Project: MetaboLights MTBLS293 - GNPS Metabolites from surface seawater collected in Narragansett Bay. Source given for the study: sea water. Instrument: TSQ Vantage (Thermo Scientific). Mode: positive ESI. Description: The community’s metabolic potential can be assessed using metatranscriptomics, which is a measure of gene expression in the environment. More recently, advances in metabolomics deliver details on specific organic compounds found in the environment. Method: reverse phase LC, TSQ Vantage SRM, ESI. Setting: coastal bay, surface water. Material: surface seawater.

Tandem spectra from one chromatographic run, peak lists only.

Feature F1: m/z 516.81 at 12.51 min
strong (>30%): 177.19 199.08 221.06 243.01 265.01 397.11 472.04 499.07
medium (5-30%): 155.04 163.24 176.68 199.67 218.77 220.25 265.55 287.09 308.91 311.16 326.95 371.13 406.26 414.31 458.54 462.91 470.32 494.00 494.50 498.30

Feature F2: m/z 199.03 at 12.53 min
strong (>30%): 82.93 96.94 107.10 157.94 199.07
medium (5-30%): 66.91 68.89 70.99 71.91 78.81 80.86 83.99 85.90 92.93 94.93 98.03 99.96 108.88 111.02 114.01 121.03 125.06 128.12 135.10 139.16 156.10 163.01 181.08

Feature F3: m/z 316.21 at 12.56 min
strong (>30%): 170.95 210.75 245.11 263.20 280.40 281.01
medium (5-30%): 193.13 198.92 211.31 223.90 253.09 260.55 262.60 274.99 298.18 299.14 316.21
weak (<5%): 131.00 135.04 186.12 191.03 207.18 217.29 232.16

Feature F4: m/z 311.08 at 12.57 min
strong (>30%): 311.03
medium (5-30%): 262.03
weak (<5%): 261.08 263.05 269.70 274.95 283.01 293.03

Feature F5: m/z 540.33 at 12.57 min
strong (>30%): 531.74
medium (5-30%): 221.15 391.05 472.19 522.45 523.21 532.41
weak (<5%): 196.03 226.15 234.95 243.12 251.63 302.65 309.25 346.46 442.32 479.31 487.65 499.22 500.59 509.25 518.59

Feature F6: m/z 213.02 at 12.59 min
strong (>30%): 166.71 195.03
medium (5-30%): 88.14 93.95 119.09 131.19 150.72 153.14 156.95 163.27 167.24 170.01 171.11 171.80 177.08 185.10 191.98 192.66 194.07 213.24
weak (<5%): 156.21 181.10

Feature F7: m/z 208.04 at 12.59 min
strong (>30%): 166.94
medium (5-30%): 131.20 146.76 148.09 148.94 152.04 162.47 163.13 163.96 164.96 180.22 185.00 189.25 191.24 208.20
weak (<5%): 161.83 165.98 171.73 190.03 193.04 195.98

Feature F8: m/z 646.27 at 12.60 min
strong (>30%): 548.94 565.67 610.79 627.55 628.51 637.80
medium (5-30%): 319.11 337.14 414.01 478.09 480.78 482.79 497.85 499.13 512.64 513.21 550.28 558.33 578.83 602.17 611.33 637.00
weak (<5%): 531.37

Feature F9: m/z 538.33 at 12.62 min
strong (>30%): 177.08 199.09 220.93 243.08 265.11 494.18 516.14
medium (5-30%): 167.92 190.32 199.65 219.06 241.92 243.74 283.01 287.22 353.00 361.10 396.09 397.12 415.24 441.17 443.32 459.14 485.14 492.11 497.03 520.19 521.09

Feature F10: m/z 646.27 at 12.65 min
strong (>30%): 601.09 627.98 629.27 637.73
medium (5-30%): 369.03 369.92 430.03 469.42 477.79 478.73 488.26 517.42 535.68 548.91 567.58 592.65 602.70 628.62 630.24

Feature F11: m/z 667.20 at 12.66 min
strong (>30%): 597.13 635.17
medium (5-30%): 333.14 569.26 617.14 649.17
weak (<5%): 505.06 537.10 539.42

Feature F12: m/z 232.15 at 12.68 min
strong (>30%): 106.96 170.03
medium (5-30%): 88.88
weak (<5%): 190.14 190.82

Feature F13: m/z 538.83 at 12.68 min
strong (>30%): 198.97 221.18 243.00 264.95 494.16 516.40
medium (5-30%): 177.11 234.31 243.83 286.81 352.39 353.10 377.26 397.05 399.46 440.32 443.42 457.30 463.13 472.52 485.10 492.52 497.31 503.25 519.52 521.48 527.40 538.47

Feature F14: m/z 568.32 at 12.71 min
strong (>30%): 452.23 532.31 550.16
medium (5-30%): 184.05 221.11 352.90 514.50 515.48 538.29 547.07 551.02 558.44 560.08
weak (<5%): 251.30 382.49 493.83 521.54 539.92

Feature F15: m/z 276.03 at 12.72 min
strong (>30%): 234.83
medium (5-30%): 192.12 215.19 216.13 258.06 276.16
weak (<5%): 121.08 197.25 255.51

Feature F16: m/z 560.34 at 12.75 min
strong (>30%): 177.17 199.15 220.98 264.84 287.04 309.08 516.35 538.23
medium (5-30%): 219.06 242.91 266.28 308.26 311.06 327.44 330.48 353.09 371.35 375.01 414.57 415.20 443.36 448.05 493.90 506.99 541.50 542.31 543.34 551.01

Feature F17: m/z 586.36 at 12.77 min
strong (>30%): 470.25 568.26
medium (5-30%): 471.34 550.39 569.36

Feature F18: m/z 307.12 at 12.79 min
strong (>30%): 307.08
medium (5-30%): 183.00 184.99 277.13
weak (<5%): 90.94 186.01 197.04 262.03 263.10 275.17 278.04 288.96

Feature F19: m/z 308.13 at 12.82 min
strong (>30%): 184.97 277.07 308.11
medium (5-30%): 182.92 184.06 186.03 262.04 263.09 278.09
weak (<5%): 90.94 196.97 264.17 275.12 275.99 278.98 280.06 306.61

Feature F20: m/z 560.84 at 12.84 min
strong (>30%): 177.13 199.12 221.01 243.08 353.24 537.94
medium (5-30%): 197.76 251.59 264.94 267.25 283.23 309.08 330.76 388.99 397.22 415.14 454.12 467.98 472.87 486.12 494.64 511.43 514.55 516.33 529.90 539.49 542.30 543.07

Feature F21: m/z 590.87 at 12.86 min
strong (>30%): 177.08 199.01 221.14 242.96 251.47 273.62 295.50 308.84 353.04 427.44 529.28 531.31 538.22 561.12 568.67 573.07
medium (5-30%): 207.65 230.11 239.17 272.60 283.11 441.14 484.96 524.97 544.70 546.87 554.41 572.12

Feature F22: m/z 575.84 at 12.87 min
strong (>30%): 214.94 220.83 229.40 236.54 243.80 258.50 316.24 323.13 344.18 367.25 456.81 458.67 463.07 472.29 515.71 518.77 540.53 557.17 558.39 559.26 563.55
medium (5-30%): 177.14 185.93 190.89 270.15 281.05 461.16 495.91

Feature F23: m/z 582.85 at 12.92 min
strong (>30%): 199.08 221.04 242.99 264.97 309.14 538.50 560.12
medium (5-30%): 177.02 218.94 223.12 265.81 327.28 328.25 352.61 353.21 415.32 418.96 427.04 441.35 451.53 463.88 494.75 503.44 528.95 539.21 550.53 564.05 572.97

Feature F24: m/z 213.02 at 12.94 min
strong (>30%): 166.87 194.94
medium (5-30%): 88.00 107.02 118.99 166.34 171.80 177.21 184.94 191.98 194.04 204.06 213.11
weak (<5%): 150.94 162.69 192.49 195.95

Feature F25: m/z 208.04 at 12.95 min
strong (>30%): 166.85
medium (5-30%): 124.04 148.96 166.33 184.83 187.09 190.02 195.85 208.09
weak (<5%): 73.14 119.18 136.04 146.15 172.81 180.16 190.98

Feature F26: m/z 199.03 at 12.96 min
strong (>30%): 68.84 82.92 96.99 106.92 120.95 157.87 199.11
medium (5-30%): 66.88 71.90 78.91 80.91 83.92 86.02 92.94 94.96 95.93 98.02 99.93 108.92 109.84 110.95 113.92 124.95 128.00 156.05 177.95 180.09 181.18

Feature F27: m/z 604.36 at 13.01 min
strong (>30%): 177.12 221.09 243.09 353.14 441.25 538.06 582.03 583.95 585.68
medium (5-30%): 199.20 223.00 239.32 265.02 287.05 307.10 308.79 309.35 371.40 415.26 482.44 484.05 529.26 551.13 560.90 573.01 582.64 587.21 591.35

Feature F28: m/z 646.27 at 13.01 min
strong (>30%): 438.17 573.28 580.77 592.35 627.47 646.50
medium (5-30%): 228.24 306.05 470.61 483.24 527.48 531.05 547.88 556.95 600.27 602.92 609.47 614.96 624.48 628.58 631.57 636.70
weak (<5%): 371.17

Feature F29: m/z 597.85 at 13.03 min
strong (>30%): 177.20 208.80 214.49 221.06 243.08 250.15 265.32 271.96 273.55 280.70 314.09 326.15 346.65 366.98 402.42 480.93 516.58 537.50 545.20 546.79 567.06 579.48 580.22 585.42
medium (5-30%): 234.99 352.83 400.85 411.01

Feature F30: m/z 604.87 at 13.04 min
strong (>30%): 177.11 198.97 221.12 243.07 371.29 582.07
medium (5-30%): 243.87 265.09 283.12 327.32 329.83 331.25 341.13 352.95 397.41 445.09 446.09 460.51 463.13 485.17 501.76 503.31 515.97 538.22 558.16 560.35 575.52 582.82

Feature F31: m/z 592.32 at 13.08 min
strong (>30%): 184.08 516.24 574.25
medium (5-30%): 199.03 221.12 323.64 476.34 498.33 533.13 538.29 556.36 566.23 569.05
weak (<5%): 259.03 324.89 354.36 390.91 458.32 467.39 480.20 494.31 497.30 544.92 582.71

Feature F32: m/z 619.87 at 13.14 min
strong (>30%): 199.00 229.48 235.13 243.02 247.06 251.43 273.56 279.95 280.49 353.04 371.25 385.39 397.20 412.46 474.40 493.10 524.74 534.12 546.55 562.18 564.30 566.67 578.43 583.33 597.63 601.11 601.79 609.88

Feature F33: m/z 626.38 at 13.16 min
strong (>30%): 199.03 220.96 243.04 262.57 264.98 286.88 503.74 560.15 564.31 582.10
medium (5-30%): 199.62 287.43 348.19 355.18 365.28 411.16 441.31 462.90 479.53 485.29 526.76 543.95 561.00 569.09 574.24 608.27 609.00 615.38

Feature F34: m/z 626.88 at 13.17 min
strong (>30%): 199.01 220.91 242.97 264.97 582.31
medium (5-30%): 221.46 287.00 350.99 353.15 360.00 420.50 441.19 450.20 459.01 463.21 478.94 485.09 494.35 519.05 537.03 560.06 573.37 577.33 588.99 604.27 608.03 609.00 615.21

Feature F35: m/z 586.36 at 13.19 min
strong (>30%): 470.32 568.32
medium (5-30%): 371.29 492.22 550.22 567.76 569.52 576.63
weak (<5%): 401.42 525.85 577.76

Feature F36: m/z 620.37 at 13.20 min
strong (>30%): 207.62 214.69 228.24 236.42 258.62 280.32 294.73 295.28 295.79 316.62 317.60 324.36 370.26 395.72 418.34 420.82 429.05 456.14 507.50 514.48 568.43 569.31 572.12 575.68 581.66 601.87 602.38 611.14

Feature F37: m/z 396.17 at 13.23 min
strong (>30%): 174.30 228.03 268.24 275.31 277.43 281.06 298.28 318.17 340.06 354.98 361.22 377.65 378.30
medium (5-30%): 134.27 165.11 188.06 198.25 199.17 229.31 294.05 316.16 319.08 334.12 351.07 353.24 379.50 396.37
weak (<5%): 211.00

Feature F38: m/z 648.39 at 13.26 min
strong (>30%): 197.91 198.92 221.05 243.25 265.19 286.93 309.17 326.50 371.28 465.35 527.88 548.35 568.18 570.91 573.36 601.65 604.12 621.17 626.51 630.45 631.20 639.97
medium (5-30%): 415.26 421.19 470.21 523.58 550.28 591.09

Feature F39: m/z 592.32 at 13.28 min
strong (>30%): 184.01 476.22 477.14 556.25 557.27 574.28 575.24
medium (5-30%): 184.98 459.26 516.16 538.36 539.38
weak (<5%): 458.21

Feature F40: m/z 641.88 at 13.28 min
strong (>30%): 199.10 221.21 236.63 244.72 250.74 251.42 258.59 315.24 471.72 543.21 597.80 605.70 610.66 612.42 624.62
medium (5-30%): 214.67 239.35 273.27 278.87 282.15 428.42 520.17 525.22 536.03 564.33 581.19 606.28 623.75

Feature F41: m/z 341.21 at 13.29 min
strong (>30%): 133.04 157.07 161.03 221.05 267.21 285.12 295.09 313.25 323.23
medium (5-30%): 105.05 118.95 143.06 145.04 178.87 185.10 189.23 197.08 203.08 207.18 211.07 213.14 233.20 239.22 249.12 257.16 263.21 281.17 312.27

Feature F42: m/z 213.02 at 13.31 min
strong (>30%): 166.76 195.04
medium (5-30%): 87.95 119.03 152.95 163.08 170.11 171.15 171.99 177.12 184.99 192.02 200.84 213.19
weak (<5%): 120.04 151.11 157.08 162.08 180.99 184.19 192.60 194.26

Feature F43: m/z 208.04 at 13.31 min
strong (>30%): 166.87 208.08
medium (5-30%): 139.99 149.16 162.00 166.14 184.90 187.52 190.05 190.93
weak (<5%): 136.25 160.09 165.06 180.93 186.91 198.72

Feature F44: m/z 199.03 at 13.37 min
strong (>30%): 68.87 80.93 82.94 94.91 96.96 106.94 121.02 157.94 199.20
medium (5-30%): 66.84 70.93 71.89 78.97 83.95 85.88 92.97 98.09 99.93 110.95 113.95 124.98 128.08 135.07 142.05 163.16 177.92 180.13 181.09

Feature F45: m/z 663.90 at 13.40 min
strong (>30%): 234.65 251.55 257.21 258.67 282.23 305.34 311.30 385.05 402.49 406.12 455.50 549.31 608.23 627.51 645.40 654.45
medium (5-30%): 265.20 295.79 357.06 377.20 445.97 473.12 551.39 571.04 584.20 625.21 641.95 644.78

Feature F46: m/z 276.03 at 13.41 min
strong (>30%): 215.19 234.90 258.08
medium (5-30%): 216.42 220.00 230.07 255.70 267.27
weak (<5%): 134.90 155.75 173.14 193.17 231.05 233.85 246.66 252.56 258.83

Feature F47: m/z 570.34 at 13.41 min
strong (>30%): 452.20 534.32 552.29
medium (5-30%): 434.13 516.18 553.16 560.77
weak (<5%): 266.03 370.23 396.02 417.11 546.63

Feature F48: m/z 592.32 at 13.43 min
strong (>30%): 516.18 556.23 574.28
medium (5-30%): 184.03 476.31 498.12 538.20

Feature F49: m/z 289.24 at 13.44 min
strong (>30%): 144.88 247.74 253.14 271.14 289.20
medium (5-30%): 106.76 108.76 147.00 156.04 160.81 167.29 189.01 195.72 207.16 219.04 220.90 225.04 228.00 229.20 231.10 233.04 238.17 243.10 247.04 261.68 265.11 265.99 279.98

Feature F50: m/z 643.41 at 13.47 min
strong (>30%): 207.67 221.16 242.89 251.90 264.92 387.24 471.91 515.82 529.17 566.40 594.66 601.66 603.02 607.66 610.96 612.26 612.90 626.22 626.89 635.00
medium (5-30%): 199.25 229.85 239.97 371.23 405.65 440.20 591.22 621.34

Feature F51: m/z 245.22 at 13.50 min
strong (>30%): 200.03 227.04
medium (5-30%): 180.97 186.93 199.20 203.05 208.99 223.99 228.24 245.20
